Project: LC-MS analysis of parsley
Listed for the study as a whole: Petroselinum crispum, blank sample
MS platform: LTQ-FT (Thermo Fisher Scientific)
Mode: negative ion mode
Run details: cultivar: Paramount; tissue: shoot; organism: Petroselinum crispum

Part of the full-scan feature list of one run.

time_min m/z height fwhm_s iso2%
10.74 600.7803 6.5e4 13 -
10.74 952.5997 5.9e4 9 82
10.74 1052.5360 5.8e4 7 90
10.74 516.8186 5.7e4 13 -
10.74 936.6259 5.6e4 11 83
10.74 212.9210 4.6e4 13 -
10.74 1138.4965 4.2e4 9 -
10.74 432.8573 3.9e4 13 -
10.74 1022.5857 3.8e4 9 -
10.74 1036.5607 3.7e4 9 -
10.74 1136.4986 3.0e4 9 -
10.74 686.7391 3.0e4 11 -
10.74 888.6070 3.0e4 9 -
10.74 843.6308 3.0e4 7 -
10.74 1104.5500 2.8e4 9 -
10.74 1120.5233 2.6e4 9 -
10.74 298.8803 2.6e4 13 -
10.74 674.7075 2.6e4 7 -
10.74 759.6685 2.6e4 7 -
10.74 602.7782 2.5e4 9 -
10.74 751.6819 2.4e4 7 -
10.74 972.5706 2.4e4 9 -
10.74 793.6626 2.3e4 7 -
10.74 742.6957 2.2e4 7 -
10.74 720.6843 2.2e4 9 -
10.77 614.1878 3.0e4 15 -
10.77 552.7742 2.1e4 17 -
10.81 554.7225 9.8e4 8 -
10.81 728.6002 8.1e4 10 -
10.81 722.6449 7.3e4 8 -
10.81 812.5633 5.5e4 8 -
10.81 814.5601 4.2e4 8 -
10.81 896.5247 3.7e4 8 -
10.81 472.7594 2.9e4 10 -
10.81 690.9637 2.6e4 13 -
10.81 432.8054 2.2e4 20 -
10.84 644.6399 8.2e4 10 -
10.84 560.6787 7.6e4 18 -
10.84 264.8828 7.0e4 18 -
10.84 348.8441 5.2e4 10 -
10.84 818.5191 4.4e4 16 -
10.84 734.5574 3.7e4 14 -
10.84 302.8385 3.6e4 20 -
10.84 902.4800 3.2e4 6 -
10.84 562.6773 3.2e4 10 -
10.84 820.5166 3.2e4 14 -
10.84 712.6276 2.1e4 18 -
10.87 438.7618 8.2e4 16 -
10.87 696.6015 6.4e4 14 -
10.87 522.7232 5.6e4 16 -
10.87 786.5192 3.5e4 12 -
10.87 748.5637 3.3e4 12 -
10.87 994.3973 2.7e4 14 -
10.87 992.3988 2.5e4 12 -
10.87 736.5550 2.4e4 14 -
10.87 910.4336 2.2e4 12 -
10.91 574.6851 9.9e4 14 -
10.91 576.6831 3.2e4 14 -
10.91 580.6413 3.1e4 12 -
10.91 710.6074 3.0e4 12 -
10.91 658.6459 2.9e4 14 -
10.91 614.6385 2.6e4 14 -
10.94 490.7236 1.2e5 12 -
10.94 452.7677 1.1e5 10 -
10.94 400.8059 9.3e4 14 -
10.94 716.5634 6.3e4 10 -
10.94 678.6083 6.3e4 10 -
10.94 664.6024 6.2e4 12 -
10.94 628.6437 5.1e4 10 -
10.94 406.7623 4.6e4 10 -
10.94 544.6827 4.4e4 8 -
10.94 354.8004 4.4e4 12 -
10.94 824.4756 3.9e4 14 -
10.94 800.5254 3.9e4 10 -
10.94 754.5206 3.4e4 8 -
10.94 492.7214 3.2e4 10 -
10.94 180.9211 3.2e4 14 -
10.94 702.5586 3.1e4 12 -
10.94 666.5997 3.0e4 10 -
10.94 582.6388 2.9e4 6 -
10.94 368.8065 2.7e4 10 -
10.94 802.5223 2.7e4 10 -
10.94 680.6055 2.7e4 8 -
10.94 826.4726 2.3e4 12 -
10.94 480.4942 2.3e4 19 -
10.94 830.4306 2.2e4 10 -
10.94 838.4812 2.2e4 10 -
10.94 792.4749 2.1e4 8 -
10.98 612.6407 5.9e4 14 -
10.98 698.5994 3.1e4 14 -
11.01 646.6375 5.2e4 8 -
11.01 348.8441 4.9e4 8 -
11.01 730.5983 4.5e4 11 -
11.01 476.7174 3.7e4 14 -
11.01 628.6656 2.8e4 8 -
11.04 638.6837 1.2e5 12 -
11.04 722.6445 1.1e5 9 50
11.04 470.7611 9.5e4 9 -
11.04 640.6817 7.0e4 9 -
11.04 386.7997 6.0e4 11 -
11.04 812.5632 5.9e4 6 -
11.04 896.5244 4.7e4 8 -
11.04 556.7209 4.5e4 12 -
11.04 622.7097 3.9e4 7 -
11.04 690.6975 3.8e4 7 -
11.04 706.6704 3.0e4 9 -
11.04 982.4837 2.8e4 10 -
11.04 898.5205 2.4e4 10 -
11.04 960.5513 2.3e4 7 -
11.08 806.6065 7.4e4 12 -
11.08 890.5682 7.3e4 7 -
11.08 892.5654 7.2e4 7 -
11.08 808.6040 5.4e4 7 -
11.08 974.5297 5.2e4 7 -
11.08 976.5268 4.6e4 9 -
11.08 614.2207 3.4e4 10 -
11.08 1058.4913 3.4e4 9 -
11.08 606.7365 2.8e4 9 -
11.08 552.7973 2.8e4 14 -
11.08 1028.5422 2.4e4 14 -
11.08 894.5660 2.1e4 12 -
11.11 516.8184 5.5e4 16 -
11.11 333.0589 3.8e4 10 -
11.11 342.9834 2.9e4 10 -
11.11 364.8694 2.4e4 10 -
11.13 1052.5354 7.6e4 12 -
11.13 600.7799 6.6e4 12 -
11.13 594.8674 6.2e4 10 -
11.13 768.7021 4.8e4 14 -
11.13 432.8572 4.0e4 14 -
11.13 854.6621 3.9e4 10 -
11.13 675.7066 3.5e4 10 -
11.13 678.8295 3.4e4 8 -
11.13 870.6350 3.3e4 12 -
11.13 938.6228 3.1e4 10 -
11.13 720.6839 3.1e4 10 -
11.13 968.6683 3.0e4 8 -
11.13 1105.5398 2.8e4 12 -
11.13 534.7905 2.6e4 6 -
11.13 1138.4965 2.6e4 8 -
11.13 1022.5852 2.5e4 12 -
11.13 1054.6292 2.3e4 12 -
11.13 259.0222 2.2e4 15 -
11.13 345.4947 2.1e4 22 -
11.17 550.7645 1.2e5 14 -
11.17 634.7253 1.2e5 14 -
11.17 565.0475 1.1e5 10 -
11.17 886.6089 1.1e5 12 29
11.17 968.5725 7.7e4 14 102
11.17 700.7142 7.4e4 12 -
11.17 616.7533 7.4e4 12 -
11.17 784.6759 7.1e4 12 51
11.17 466.8030 7.0e4 14 -
11.17 1054.5331 6.6e4 12 -
11.17 868.6374 6.3e4 12 -
11.17 936.6248 6.0e4 12 -
11.17 684.7406 5.9e4 12 -
11.17 532.7923 5.7e4 20 -
11.17 510.9060 4.7e4 14 -
11.17 1052.6311 4.7e4 8 -
11.17 884.7068 4.6e4 10 -
11.17 952.5983 4.3e4 12 -
11.17 954.5976 3.8e4 16 -
11.17 298.8801 3.7e4 16 -
11.17 426.9447 3.7e4 10 -
11.17 1038.5572 3.7e4 8 -
11.17 800.7458 3.5e4 10 -
11.17 702.7117 3.2e4 21 -
11.17 762.7907 3.2e4 8 -
11.17 448.8310 3.1e4 18 -
11.17 804.6450 3.1e4 12 -
11.17 770.6989 3.1e4 12 -
11.17 1036.5602 2.8e4 12 -
11.17 618.7514 2.7e4 14 -
11.17 1136.4981 2.6e4 8 -
11.17 802.7432 2.5e4 8 -
11.17 1056.5322 2.4e4 8 -
11.17 758.6694 2.4e4 12 -
11.17 602.7776 2.2e4 10 -
11.21 614.1905 5.1e4 24 -
11.25 677.0244 5.5e4 52 -
11.25 976.5372 5.1e4 15 -
11.25 614.1750 3.9e4 7 -
11.25 671.9716 3.6e4 52 -
11.25 690.9455 3.1e4 15 -
11.25 561.6379 2.9e4 56 -
11.28 942.5495 6.7e4 9 -
11.28 706.6799 5.7e4 11 -
11.28 790.6408 4.9e4 13 -
11.28 874.6018 4.4e4 11 -
11.28 944.5470 4.3e4 9 -
11.28 738.6665 4.2e4 13 -
11.28 264.8919 4.2e4 13 -
11.28 552.7736 3.8e4 29 -
11.28 1105.5150 3.5e4 15 -
11.28 484.8285 3.5e4 13 -
11.28 996.5191 3.3e4 9 -
11.28 789.6690 3.2e4 15 -
11.28 652.7497 2.8e4 19 -
11.28 502.5234 2.6e4 33 -
11.28 1142.4561 2.4e4 23 -
11.28 345.4847 2.4e4 18 -
11.28 448.5428 2.3e4 46 -
11.28 516.7312 2.2e4 48 -
11.32 432.8149 1.1e5 15 -
11.32 484.7864 1.1e5 11 -
11.32 517.7216 1.0e5 54 -
11.32 736.6689 1.0e5 11 -
11.32 348.8535 9.0e4 13 -
11.32 858.5873 8.2e4 11 -
11.32 788.6412 7.2e4 9 -
11.32 536.7574 6.8e4 9 -
11.32 704.6794 6.7e4 13 -
11.32 774.6254 6.5e4 9 -
11.32 400.8249 6.4e4 9 -
11.32 562.0761 6.4e4 48 -
11.32 518.7742 6.2e4 15 -
11.32 654.7062 5.7e4 9 -
11.32 860.5857 5.5e4 11 -
11.32 820.6299 5.3e4 11 -
11.32 570.7457 4.8e4 11 -
11.32 1026.5090 4.8e4 11 -
11.32 912.5583 4.5e4 11 -
11.32 310.8976 4.5e4 13 -
11.32 994.5207 4.5e4 9 -
11.32 316.8637 4.1e4 9 -
11.32 776.6223 3.6e4 9 -
11.32 394.8583 3.3e4 13 -
11.32 690.6634 3.2e4 9 -
11.32 434.8132 3.1e4 13 -
11.32 636.7343 2.9e4 9 -
11.32 1112.4708 2.9e4 9 -
11.32 822.6287 2.9e4 9 -
11.32 368.5285 2.7e4 28 -
11.32 350.8517 2.5e4 9 -
11.32 674.6894 2.5e4 9 -
11.32 516.8548 2.4e4 46 -
11.32 620.7613 2.3e4 9 -
11.35 722.6535 9.7e4 15 -
11.35 806.6157 9.1e4 17 -
11.35 602.7358 7.4e4 15 -
11.35 614.2059 7.1e4 32 -
11.35 690.9792 6.5e4 28 -
11.35 974.5378 6.1e4 17 -
11.35 686.6959 6.1e4 15 -
11.35 264.8924 4.2e4 11 -
11.35 1348.9412 4.0e4 48 -
11.35 858.6257 3.3e4 28 -
11.35 502.5343 3.2e4 28 -
11.35 518.9650 2.8e4 52 -
11.35 568.7892 2.6e4 13 -
11.35 774.6680 2.4e4 15 -
11.35 768.6587 2.2e4 11 -
11.35 394.8525 2.1e4 23 -
11.39 890.5771 9.4e4 15 -
11.39 1124.1285 6.8e4 48 -
11.39 747.0975 6.8e4 52 -
11.39 808.6132 6.6e4 15 -
11.39 1127.6477 6.1e4 48 -
11.39 638.6930 5.3e4 15 -
11.39 1058.5013 5.1e4 15 -
11.39 724.6513 5.0e4 15 -
11.39 1060.4986 4.9e4 17 -
11.39 1180.4178 2.7e4 15 -
11.39 480.7092 2.4e4 62 -
11.39 584.7635 2.1e4 15 -
11.42 1381.9257 4.8e4 25 -
11.42 517.9697 2.9e4 58 -
11.42 960.9735 2.3e4 47 -
11.46 967.4267 6.7e4 48 -
11.46 286.8533 4.1e4 12 -
11.46 794.6165 4.0e4 11 -
11.46 966.1293 3.7e4 46 -
11.46 549.7696 3.1e4 21 -
11.46 450.5066 3.1e4 62 -
11.46 926.5944 2.7e4 15 -
11.46 519.9639 2.5e4 40 -
11.46 611.6107 2.4e4 46 -
11.46 750.9920 2.3e4 46 -
11.46 590.7510 2.2e4 9 -
11.48 538.7372 1.2e5 15 -
11.48 622.6983 1.2e5 15 -
11.48 876.5803 1.0e5 12 -
11.48 790.6209 9.8e4 11 -
11.48 750.2099 7.9e4 50 -
11.48 212.9203 7.8e4 21 -
11.48 708.6566 7.1e4 13 -
11.48 748.6504 6.7e4 50 -
11.48 540.7348 6.5e4 13 -
11.48 614.2150 6.3e4 19 -
11.48 690.9898 5.9e4 7 -
11.48 552.7955 5.3e4 17 -
11.48 483.0735 4.5e4 58 -
11.48 878.5774 3.8e4 15 -
11.48 448.8309 3.8e4 15 -
11.48 520.3396 3.5e4 50 -
11.48 626.6946 3.3e4 15 -
11.48 1042.5057 3.2e4 15 -
11.48 518.0940 3.0e4 46 -
11.48 670.6915 3.0e4 11 -
11.48 751.7762 2.8e4 56 -
11.48 502.5415 2.8e4 14 -
11.48 516.2374 2.8e4 47 -
11.48 345.4997 2.6e4 17 -
11.51 792.6185 1.0e5 12 -
11.51 706.6595 9.1e4 15 -
11.51 624.6960 8.8e4 13 -
11.51 614.7426 8.1e4 52 -
11.51 675.7537 7.5e4 33 -
11.51 874.5822 7.4e4 15 -
11.51 454.7758 6.9e4 11 -
11.51 519.2143 6.8e4 56 -
11.51 370.8145 5.4e4 13 -
11.51 1044.5033 5.3e4 11 -
11.51 615.7935 4.3e4 46 -
11.51 841.1366 4.1e4 46 -
11.51 962.5411 4.0e4 11 -
11.51 456.7735 3.8e4 12 -
11.51 1012.5525 3.4e4 7 -
11.51 483.7222 3.1e4 46 -
11.51 928.5919 3.1e4 12 -
11.51 710.6543 2.8e4 12 -
11.51 518.7157 2.8e4 48 -
11.51 481.7809 2.7e4 50 -
11.51 559.8918 2.5e4 38 -
11.51 520.9667 2.4e4 48 -
11.53 962.2572 9.8e4 56 -
11.53 561.2003 7.6e4 56 -
11.53 1120.6308 7.5e4 48 -
11.53 563.8361 7.3e4 52 -
11.53 690.9976 6.6e4 19 -
11.53 614.2219 6.3e4 13 -
11.53 552.8015 5.9e4 19 -
11.53 960.5411 5.9e4 12 -
11.53 517.3498 3.7e4 50 -
11.53 1105.5774 3.6e4 11 -
11.53 481.1374 3.6e4 47 -
11.53 348.8958 3.5e4 17 -
11.53 760.6702 3.4e4 10 -
11.53 1129.4155 3.3e4 30 -
11.53 786.6737 3.1e4 17 -
11.53 1046.5004 3.1e4 11 -
11.53 502.5478 3.0e4 19 -
11.53 518.3425 2.7e4 60 -
11.53 840.1558 2.6e4 40 -
11.53 368.5331 2.3e4 21 -
11.53 517.4739 2.3e4 38 -
11.57 843.1052 1.1e5 58 -
11.57 964.8352 1.0e5 56 -
11.57 684.7402 1.0e5 15 -
11.57 562.9547 9.2e4 58 -
11.57 852.6637 8.3e4 15 -
11.57 768.7017 8.2e4 15 -
11.57 600.7797 7.8e4 17 -
11.57 516.8184 7.7e4 17 -
11.57 612.6512 7.3e4 52 -
11.57 959.6930 7.2e4 56 -
11.57 560.3272 6.1e4 50 -
11.57 720.6834 5.7e4 13 -
11.57 804.6447 5.7e4 11 -
11.57 602.7777 5.7e4 7 -
11.57 1122.3768 5.6e4 48 -
11.57 1105.5506 5.6e4 23 -
11.57 925.6379 5.5e4 13 -
11.57 1136.4969 5.3e4 11 -
11.57 520.7157 5.2e4 47 -
11.57 432.8570 5.1e4 17 -
11.57 636.7234 5.1e4 13 -
11.57 958.5439 4.9e4 15 -
11.57 674.7080 4.9e4 7 -
11.57 552.7851 4.8e4 42 -
11.57 770.6997 4.8e4 15 -
11.57 784.6756 4.6e4 17 -
11.57 854.6619 4.6e4 17 -
11.57 759.7129 4.6e4 8 -
11.57 846.0766 4.5e4 58 -
11.57 480.4954 4.4e4 47 -
11.57 1125.8851 4.4e4 56 -
11.57 844.6303 4.0e4 17 -
11.57 686.7385 4.0e4 17 -
11.57 505.8316 3.9e4 12 -
11.57 1022.5839 3.8e4 13 -
11.57 839.1760 3.8e4 54 -
11.57 1222.4587 3.8e4 15 -
11.57 421.8699 3.8e4 10 -
11.57 1343.9082 3.7e4 42 -
11.57 868.6369 3.6e4 15 -
11.57 518.8403 3.5e4 46 -
11.57 1020.5861 3.4e4 19 -
11.57 516.9784 3.2e4 52 -
11.57 842.6324 3.2e4 17 -
11.57 1220.4585 3.1e4 10 -
11.57 591.7903 3.0e4 10 -
11.57 952.5990 3.0e4 17 -
11.57 1093.5601 3.0e4 10 -
11.57 518.4669 2.7e4 42 -
11.57 518.5913 2.4e4 50 -
11.57 468.8009 2.4e4 19 -
11.57 1104.5459 2.3e4 7 -
11.57 562.5151 2.3e4 47 -
